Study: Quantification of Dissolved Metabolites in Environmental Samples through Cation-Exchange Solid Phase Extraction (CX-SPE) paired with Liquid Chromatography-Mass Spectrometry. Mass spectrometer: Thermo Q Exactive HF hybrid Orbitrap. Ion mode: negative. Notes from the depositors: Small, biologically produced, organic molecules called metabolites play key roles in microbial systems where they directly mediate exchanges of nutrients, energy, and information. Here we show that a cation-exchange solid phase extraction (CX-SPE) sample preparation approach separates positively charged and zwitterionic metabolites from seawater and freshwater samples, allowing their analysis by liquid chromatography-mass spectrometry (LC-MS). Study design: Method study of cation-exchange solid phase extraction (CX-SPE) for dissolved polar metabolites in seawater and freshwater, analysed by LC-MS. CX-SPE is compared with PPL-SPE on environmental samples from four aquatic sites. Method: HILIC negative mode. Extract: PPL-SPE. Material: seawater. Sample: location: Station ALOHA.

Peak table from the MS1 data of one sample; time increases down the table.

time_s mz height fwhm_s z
715 210.059 1.3e5 27 -
715 141.000 1.1e5 32 -
715 61.027 6.6e4 15 -
715 112.039 6.4e4 26 -
715 94.962 5.3e4 55 -
715 205.017 4.8e4 9 -
716 112.014 4.5e4 16 -
716 227.105 3.9e4 22 -
717 157.011 5.0e4 157 -
717 156.951 4.1e4 36 -
718 310.903 1.4e5 54 -
718 235.954 1.2e5 139 -
718 206.163 4.9e4 35 -
718 141.030 4.6e4 21 -
718 122.054 4.4e4 50 -
719 205.073 6.6e4 15 -
719 94.963 5.4e4 55 -
719 76.987 5.3e4 38 -
719 269.116 4.9e4 32 -
719 288.936 4.9e4 23 -
719 84.044 4.4e4 51 -
719 113.060 4.2e4 36 -
719 119.048 4.1e4 14 -
720 226.073 4.5e4 29 -
721 61.027 7.6e4 18 -
721 272.884 4.1e4 6 -
721 406.869 3.8e4 12 -
722 234.922 1.1e5 60 -
723 219.089 5.1e4 17 -
723 61.010 4.5e4 24 -
723 61.010 3.8e4 6 -
724 156.944 1.7e5 131 -
724 200.057 8.5e4 39 -
724 216.922 5.5e4 40 -
724 112.003 4.0e4 11 -
725 80.011 2.4e5 294 -
725 61.002 1.1e5 17 -
726 176.057 6.3e4 24 -
726 152.035 4.7e4 21 -
726 211.062 4.4e4 30 -
